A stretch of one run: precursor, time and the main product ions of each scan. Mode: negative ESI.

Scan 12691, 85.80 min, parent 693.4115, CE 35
215.2038:54 216.1765:10 254.0066:2 268.8882:3 278.3095:4 279.2487:44 280.2295:27 312.0489:3 363.4254:2 364.8160:3 381.2274:3 392.3834:8 413.2771:6 422.7057:2 453.4330:4 477.2538:16 478.4265:19 510.2485:2 531.5221:2 533.4036:3 536.4175:6 544.2798:2 549.0184:2 580.5469:5 589.5682:2 591.6930:2 592.6381:2 610.2966:10 616.8497:2 617.9307:4 618.6072:7 650.7054:2 657.8826:6 666.7843:4 675.6893:52 676.5054:100

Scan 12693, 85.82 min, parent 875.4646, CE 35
311.1279:6 325.2725:2 343.2528:5 352.9141:5 393.1154:6 483.4568:3 516.4176:7 527.5532:17 531.1449:7 598.2835:3 625.6296:2 641.1810:10 667.3375:3 703.3463:3 704.9899:19 753.6237:13 758.7363:10 759.4085:8 763.3085:2 769.3736:7 779.8842:10 793.6153:22 807.2114:8 815.5136:4 829.3638:100 853.4153:18 855.9066:14 857.2088:38 858.5452:10

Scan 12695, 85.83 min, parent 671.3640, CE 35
215.8297:3 249.2100:42 264.2755:7 293.1313:3 341.2422:5 343.0827:9 363.2496:7 375.0643:2 381.4065:2 392.8077:11 409.4740:6 413.3170:3 446.0598:4 485.1909:46 502.9749:4 509.2931:4 537.4528:3 543.0327:7 563.0732:7 581.3646:3 589.3004:2 595.4390:9 596.2870:5 607.5226:17 611.2205:2 617.2100:7 625.1384:100 627.4028:19 629.4199:4 637.6397:4 639.2680:3 641.2905:4 647.0876:5 652.5530:3 653.4627:12 654.2974:6

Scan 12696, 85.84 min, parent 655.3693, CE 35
233.1585:7 235.2424:2 253.0978:9 277.3315:100 347.0128:2 363.3231:3 377.2130:65 395.2525:86 398.9587:8 421.1434:3 465.4053:3 481.1670:6 493.3423:3 507.3644:2 508.3560:4 511.4680:2 513.4462:1 524.3152:2 550.8913:7 556.9794:2 569.5750:2 571.2449:3 587.2798:4 590.7248:3 595.0214:2 601.3718:2 608.8182:8 609.4369:14 611.7413:2 612.3716:5 619.1535:4 622.7393:2 623.4090:5 626.2106:3 637.2911:25 638.1023:8

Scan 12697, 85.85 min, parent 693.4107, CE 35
196.9460:2 215.2094:57 216.1925:20 234.7834:1 254.2141:1 268.9055:2 279.3068:66 280.2402:16 287.2350:6 351.1303:2 395.2548:2 413.3593:4 414.2474:3 424.0328:2 433.0559:4 460.5056:1 465.3365:2 477.3853:27 478.3901:10 495.4855:2 512.0898:2 572.7343:4 584.6021:2 588.4586:4 589.7805:3 599.3772:1 617.4941:1 618.4969:4 623.1519:1 650.5990:4 675.4328:55 676.3869:100

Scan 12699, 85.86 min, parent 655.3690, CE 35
215.1516:5 233.0222:3 241.2120:2 253.2390:9 277.2202:100 277.8323:3 295.3184:4 303.1472:5 313.2173:2 331.3716:2 345.3117:3 354.7820:1 377.2646:60 382.8788:1 395.2480:86 397.7064:1 399.1876:1 423.1935:5 431.5127:1 441.4016:2 461.5376:2 467.4062:1 482.2036:2 487.2715:3 493.3192:2 545.0866:2 562.8408:3 565.1243:6 567.2197:1 570.5801:5 608.8803:9 609.5226:3 611.3693:5 619.3934:5 637.1807:10 637.9977:5

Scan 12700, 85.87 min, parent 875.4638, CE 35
285.1446:5 309.1916:5 413.4830:6 527.3842:12 546.5293:5 563.1450:8 564.0294:26 569.3944:6 570.3657:16 657.2353:10 693.8936:16 699.7874:5 710.8029:15 725.9515:8 728.8210:33 744.4727:10 761.5624:25 774.5839:6 779.9244:2 792.4076:10 815.7148:9 817.6447:3 822.5248:18 829.4205:100 830.4316:58 838.6186:8 840.4887:8 856.0963:20 857.9145:53 861.9540:3

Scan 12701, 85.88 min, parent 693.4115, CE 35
215.0829:95 216.1703:42 217.1180:2 227.0495:3 261.0856:4 280.2404:57 292.0156:2 396.2046:2 404.2384:3 413.3398:17 424.7952:3 459.2787:4 470.7023:7 477.3302:52 478.5005:19 523.5936:2 546.4024:4 604.1080:2 606.3301:2 616.8276:5 617.9636:12 618.8065:2 621.3484:3 639.0475:1 648.1540:14 650.8088:2 666.1078:3 675.2638:48 676.4597:100 678.1276:5

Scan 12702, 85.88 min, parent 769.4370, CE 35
238.9466:36 414.8993:57 459.2358:13 489.0684:68 541.4788:10 571.5759:69 605.3062:52 619.8422:32 633.0964:44 637.0656:35 645.5206:22 668.8472:26 679.5059:15 687.5630:32 693.0733:31 722.5515:33 723.3451:18 724.8403:100 737.6068:63 741.5797:18 747.0359:44 751.6063:46 752.4748:13

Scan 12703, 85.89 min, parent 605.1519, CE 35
269.1774:100 293.0621:1 311.1100:6 321.0991:1 394.4099:2 427.0325:1 431.1589:2 443.2359:6 446.4597:1 455.2493:5 465.3056:1 473.3096:37 515.6864:1 545.2610:42 558.9916:1 561.0509:4 563.3292:80 569.4869:2 587.1312:10 587.7649:2

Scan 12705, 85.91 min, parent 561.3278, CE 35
230.9572:1 234.9971:4 253.2111:10 277.2748:2 279.3360:80 345.4213:2 355.2014:1 371.4102:3 379.2245:1 387.8105:2 471.2408:5 474.0905:2 476.3630:1 491.8415:2 501.4296:1 514.6679:23 515.3294:100 517.3202:6 528.9946:1 532.9293:2 541.3437:2 544.0040:1 552.7344:2

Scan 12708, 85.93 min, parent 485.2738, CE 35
177.1532:4 249.1996:22 253.2777:30 265.9637:5 280.0339:25 295.2831:5 317.2491:8 318.7715:4 325.3973:6 329.3865:6 337.0200:9 345.2325:9 359.4009:9 369.3226:6 401.0838:5 413.3555:8 421.0760:23 422.0880:93 422.7930:14 424.3772:4 427.3717:7 428.3920:33 438.9431:37 440.7318:5 441.4754:6 448.7476:8 449.3530:16 452.5011:10 453.4066:5 456.3150:6 466.4838:15 467.4108:31 468.1721:4 469.3755:100 470.4576:65 471.3453:11

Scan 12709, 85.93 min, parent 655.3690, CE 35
235.2518:2 241.1543:4 253.1721:8 271.0963:4 278.3258:48 342.4076:1 343.3293:5 377.2466:51 378.1158:24 391.4202:3 395.2189:100 396.3930:54 398.1010:1 459.5081:5 464.0034:2 494.5833:2 516.2775:3 524.4142:4 560.0460:5 568.1486:1 570.5447:5 572.1754:2 580.8034:1 582.3289:3 600.4671:6 610.2574:5 611.9442:1 612.5824:5 613.4995:6 618.2100:2 626.1934:3 638.5106:2 639.3788:2

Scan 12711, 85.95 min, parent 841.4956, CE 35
262.9486:25 340.2986:8 378.2579:9 379.2849:20 396.9925:8 480.1375:8 488.4416:7 492.1254:8 497.5283:15 527.4063:9 555.2955:9 563.4594:18 576.1569:14 581.2528:5 586.2245:3 618.4431:9 646.9645:11 651.4292:18 665.1013:14 675.1259:10 699.4728:10 738.8969:10 745.1854:14 757.3483:28 758.0554:5 769.9729:23 779.6108:11 806.8082:10 822.7832:100

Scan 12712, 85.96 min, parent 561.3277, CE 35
253.1448:8 255.3081:2 279.2708:95 396.4814:3 411.6986:4 419.3743:3 481.4517:1 489.3842:2 501.5165:1 503.0878:3 507.0770:2 515.2264:100 525.4575:3 543.4729:2

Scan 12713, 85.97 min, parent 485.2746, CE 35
163.9166:4 223.1698:4 249.1061:11 253.1524:7 280.2360:51 293.1837:8 310.2495:5 319.3616:12 349.9187:8 357.0560:9 359.9727:4 364.4370:11 366.3038:17 377.1727:5 386.9265:15 396.9427:14 399.0781:9 403.0438:6 405.1216:6 411.7665:13 413.4132:36 421.5175:20 422.2968:38 428.3984:21 438.0180:13 439.0004:39 439.7443:5 443.3497:7 449.4838:14 451.3690:4 462.9929:17 466.2724:18 469.4364:100 470.4672:55 471.3406:7 482.4163:9

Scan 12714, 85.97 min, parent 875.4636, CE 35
527.3171:21 551.1349:43 552.5108:40 566.6133:54 572.1966:14 574.6906:30 634.1212:10 670.2860:7 683.9218:22 700.3727:53 761.7151:22 784.3287:35 811.7361:16 813.2112:26 823.7010:100 828.8569:21 829.9172:56 832.1385:13 838.8483:13 848.5956:11 868.8000:45

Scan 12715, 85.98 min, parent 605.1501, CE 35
223.9650:1 268.1733:3 269.1743:100 270.2156:2 311.1259:4 341.3384:1 413.1868:1 415.4879:1 443.0862:10 455.2990:4 473.2800:35 487.1193:1 509.3864:2 543.6713:2 545.2141:41 558.8948:1 561.5735:3 563.2153:75 569.4336:2 576.6255:2 587.4662:6

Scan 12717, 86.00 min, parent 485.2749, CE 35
161.1612:15 201.0640:6 245.2174:15 249.1968:20 280.2599:28 295.3235:5 315.1641:15 322.9218:10 339.1928:17 364.3954:6 371.2802:7 379.3054:9 397.2367:7 401.4879:6 405.3499:15 413.7766:10 421.4957:69 423.8643:7 424.4730:5 425.3689:5 427.3184:10 429.8855:21 438.6720:10 439.3992:27 440.4626:10 441.2831:27 449.7632:7 451.8101:5 453.1327:9 459.7774:5 461.7724:5 466.3194:13 467.1951:43 469.3447:100 470.4660:63 471.1093:13

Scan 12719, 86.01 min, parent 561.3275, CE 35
221.0108:4 253.1569:5 293.3260:2 307.3344:3 315.3874:11 325.3671:8 335.8804:3 367.0788:3 419.1484:3 456.7946:2 463.1039:2 469.7181:2 471.7488:3 477.8812:2 480.5676:1 481.5594:3 483.4246:2 505.5665:4 515.2302:100 517.4263:7 521.0895:8 525.3749:2 534.1186:12 541.3283:7 543.4877:9

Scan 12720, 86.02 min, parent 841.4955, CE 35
252.8163:18 328.4080:12 380.3319:15 397.3813:19 398.2269:55 573.0727:45 581.1486:59 583.2750:30 587.3049:12 646.5385:27 648.4063:100 658.1447:24 728.1870:93 736.7603:44 752.7261:9 758.1790:51 762.3636:23 797.8344:73 798.7765:40 806.9135:90 819.4490:45 823.3770:44 824.1232:88 825.6291:8

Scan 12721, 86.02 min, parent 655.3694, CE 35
233.1787:4 236.0828:2 242.1876:4 346.2303:4 377.1299:100 378.2183:58 390.3301:3 393.1944:3 395.2820:93 396.3600:54 403.1961:8 407.3351:5 412.4202:5 489.8585:3 494.4071:6 513.8890:6 528.3182:1 557.1678:5 566.1335:3 571.8996:17 575.3219:13 609.5406:4 610.3354:21 611.5397:16 612.2598:12 629.4758:2 633.8279:6 637.4858:7 638.5983:8

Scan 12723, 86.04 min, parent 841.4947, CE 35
379.1376:12 397.0941:18 429.0142:12 437.3752:14 443.1166:8 447.3600:19 509.0020:11 519.4303:15 545.2618:29 581.5490:12 586.1313:18 589.8581:45 653.1042:8 657.3915:31 671.5563:15 673.6443:24 674.9910:30 689.7270:54 719.7842:9 723.4631:24 726.7130:10 727.6741:11 731.9697:11 734.1968:32 736.5894:51 737.2819:13 753.2347:21 757.0654:44 781.9161:33 794.5483:27 797.4550:100 805.2371:22 816.2802:18 820.8832:31 824.1895:55 831.9544:55

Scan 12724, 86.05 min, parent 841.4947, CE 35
311.2441:8 363.3077:12 415.1035:41 486.0934:25 500.4655:21 511.2209:40 512.5865:8 533.4973:18 563.2546:15 595.4999:57 634.8328:12 681.2500:31 685.6851:23 687.1306:17 695.7238:12 696.9711:42 698.6346:19 708.6924:6 746.4728:47 753.8894:20 761.4031:13 764.7913:49 770.7717:10 784.1111:21 788.7130:14 794.8954:36 796.0394:100 798.1413:24 805.4902:40 819.5854:17 824.3819:26 825.7621:14

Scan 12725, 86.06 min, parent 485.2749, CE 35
205.1454:3 209.1342:3 214.9471:2 215.8091:7 216.9009:6 237.1393:3 269.9779:4 280.1277:59 281.2513:4 299.1506:8 302.1527:11 312.2616:4 313.2378:15 323.0749:7 329.9437:3 387.2165:19 398.2465:4 405.4656:4 412.5013:8 421.4590:36 422.4190:11 423.3762:13 425.1408:2 429.4391:27 430.3066:8 439.8666:30 441.1910:9 450.5053:14 451.1115:4 453.2598:2 455.3020:8 458.2644:4 467.5020:20 468.3461:14 469.4235:100 470.4024:42

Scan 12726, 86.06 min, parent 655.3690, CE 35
253.1646:14 253.9032:4 277.2748:49 278.3359:24 302.1210:2 325.2379:12 338.2236:2 377.2164:53 378.2910:33 389.2966:4 395.2697:100 396.3222:23 404.2527:12 418.4536:3 446.9495:2 509.4570:3 513.4838:3 517.1783:7 541.4241:1 542.3415:11 571.6904:3 572.4429:9 588.5125:5 591.6778:3 596.5212:2 610.3773:7 612.3992:13 620.5580:12 637.0770:2 637.7719:26 638.7900:9 641.5900:6 648.1059:9 650.1216:2

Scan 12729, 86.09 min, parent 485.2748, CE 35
174.2124:4 216.9684:2 225.7875:2 249.1920:5 265.2218:3 280.2816:44 281.2969:3 301.1420:3 311.3892:4 325.1892:2 326.2683:13 344.0280:3 349.2497:3 367.2655:7 370.3135:2 373.3777:4 379.2682:3 398.4190:5 401.9908:6 412.0540:3 415.4339:1 418.4557:9 421.3800:21 422.4777:23 429.3657:48 430.3111:31 440.2966:4 442.2491:31 449.9867:2 455.3866:5 467.4357:20 468.7650:10 469.3730:45 470.3971:100 471.5136:7 472.3209:6

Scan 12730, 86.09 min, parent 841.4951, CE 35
427.9689:39 430.3069:9 465.3138:15 478.9237:38 480.0807:15 506.1398:51 521.0502:9 563.4877:10 589.6428:36 620.3239:16 621.4483:59 658.5951:17 673.4427:7 774.6240:11 799.0536:26 824.3019:100

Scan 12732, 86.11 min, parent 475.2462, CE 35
161.9605:4 179.0972:4 186.9623:5 192.0347:6 204.9707:5 220.8918:8 251.1837:19 261.1918:12 275.3176:8 279.1641:3 295.3319:14 303.3063:3 309.2554:13 331.6799:21 333.3851:4 341.2370:12 367.0416:4 374.2589:5 385.0673:7 388.1949:4 391.1740:7 404.3931:9 405.3669:6 421.3614:17 429.1732:53 431.0659:89 431.9007:8 437.4703:14 448.0005:4 454.9752:10 457.1467:100 457.9043:76 459.1607:15 460.3457:40 461.3177:3 465.8361:3

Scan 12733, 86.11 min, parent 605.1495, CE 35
269.1289:100 297.3314:2 303.1133:1 311.1911:4 426.2194:1 431.2880:2 443.2150:9 455.2941:1 473.2020:30 517.0623:2 545.3156:26 556.1131:1 558.5882:2 559.5228:6 560.5875:1 563.2820:68 586.1804:2 587.1975:1

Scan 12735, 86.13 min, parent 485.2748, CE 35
205.0450:6 206.8955:9 249.9934:12 262.3040:12 268.2053:4 280.1327:33 316.0275:8 317.3199:12 342.4006:23 355.2356:20 357.3283:6 372.1596:7 386.3387:19 387.3642:6 402.0243:4 414.3896:34 421.4627:33 422.4546:5 423.7308:17 429.3007:52 430.2007:6 431.3857:18 432.3071:10 439.6608:30 440.4865:19 441.2692:18 441.9110:8 444.2581:10 449.3006:14 450.4512:16 463.8622:19 467.5688:21 468.3737:26 469.3960:100 470.4338:69 471.5742:21

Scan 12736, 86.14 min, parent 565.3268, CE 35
206.1438:1 269.0923:4 270.0793:3 271.1950:2 281.1258:1 422.2990:2 433.2706:2 445.2882:1 469.1458:3 505.4215:100 521.3681:3 547.3558:4

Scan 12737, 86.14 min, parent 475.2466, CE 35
162.9907:8 170.1491:16 205.8785:18 221.0621:14 257.1698:8 270.2107:7 273.1230:7 277.2613:17 291.2544:13 346.7759:15 349.3311:7 351.0900:30 375.3521:15 379.3104:12 380.2470:12 384.9104:17 385.9579:6 387.0248:7 391.1400:19 392.1221:7 395.4293:19 396.9199:7 401.7444:29 411.2970:26 429.1298:29 430.4454:10 431.1925:100 434.1487:21 439.6753:17 446.8191:13 455.3457:10 456.4977:16 457.3114:78 458.1350:39 460.2506:41 461.2185:22

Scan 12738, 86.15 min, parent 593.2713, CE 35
192.9085:10 219.0581:4 223.1332:2 235.2344:3 240.9507:40 263.9722:1 277.3253:100 299.0816:43 311.1365:1 315.0516:27 337.2329:3 339.0837:4 341.1445:2 355.3637:1 362.1627:1 413.2079:38 426.4849:2 469.3188:2 491.0787:2 531.7657:1 535.6873:4 547.4446:2 548.4102:1 549.6346:1 556.2912:2 557.2199:13 559.2017:2 561.3963:3 564.7239:5 575.2272:29

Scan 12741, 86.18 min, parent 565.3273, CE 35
269.0196:4 270.1586:2 271.0063:1 361.3179:1 385.3043:1 432.1415:1 433.2802:2 477.1142:1 505.4446:100 519.5145:1 547.0515:2

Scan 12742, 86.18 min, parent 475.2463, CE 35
206.0511:15 221.0299:5 221.9386:8 222.9071:4 231.1657:8 267.2791:16 272.2526:7 277.2838:10 279.3375:8 281.1621:5 301.1591:5 302.0604:6 309.0453:13 314.8385:7 375.2782:8 381.0726:12 387.3390:35 390.2317:5 395.7311:8 403.7603:7 413.4819:8 415.9002:15 417.3983:7 420.2743:6 425.2470:11 429.2484:65 430.4462:31 431.1508:37 439.1931:8 441.4196:13 445.0953:13 447.2944:15 454.9749:4 456.5213:13 457.5023:100 459.7474:30

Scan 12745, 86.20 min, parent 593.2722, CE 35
193.1564:15 222.8553:14 241.1155:32 259.2785:4 269.1674:11 275.0321:2 284.0563:24 285.3236:2 299.2295:100 315.1960:36 332.9891:7 340.9648:3 383.3837:2 387.3883:3 388.0071:2 391.3504:3 413.2297:33 438.4469:4 439.4131:4 465.2262:3 467.3792:4 473.4435:3 474.5555:8 477.4637:2 491.2911:2 491.9872:7 503.2761:4 511.1227:5 513.2606:4 525.3712:8 547.5312:12 557.4454:11 558.4788:6 575.2651:49 576.9696:6 585.3010:3

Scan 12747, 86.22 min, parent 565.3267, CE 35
269.2161:5 270.2586:3 271.2263:5 433.1357:2 469.3082:2 505.4736:100 507.4600:2 521.1687:2 547.4786:1 561.3294:2

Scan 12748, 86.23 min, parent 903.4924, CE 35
397.0958:30 418.2999:42 427.3297:48 515.4380:42 563.3353:24 597.2468:48 605.2291:18 706.8757:39 733.3354:16 753.1003:22 755.7383:12 801.5396:85 817.0638:7 831.8627:37 839.2872:5 856.7457:11 858.1577:100 859.4549:24 867.0914:18 885.5335:77 886.7399:56

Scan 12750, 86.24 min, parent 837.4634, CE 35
281.0384:4 299.0380:4 379.3169:9 405.0945:3 488.4484:13 507.0861:16 514.1884:5 539.2930:4 569.5627:4 587.2792:2 621.4146:25 651.5536:11 657.7951:3 663.6208:9 679.5150:7 687.4487:4 711.4966:4 723.3741:12 751.2443:23 753.5113:5 766.3871:2 773.4649:6 775.5859:7 777.5452:23 791.3286:38 792.0820:12 796.0810:15 800.5451:4 809.0755:12 817.8810:10 819.1509:100 819.7690:11 823.1238:8

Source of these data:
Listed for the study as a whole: Petroselinum crispum, blank sample
Instrument: LTQ-FT (Thermo Fisher Scientific)
Run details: organism: Petroselinum crispum; treatment: cultivation shelf grown, 15N labeled; tissue: shoot; cultivar: Paramount
Study: LC-MS analysis of parsley
Repository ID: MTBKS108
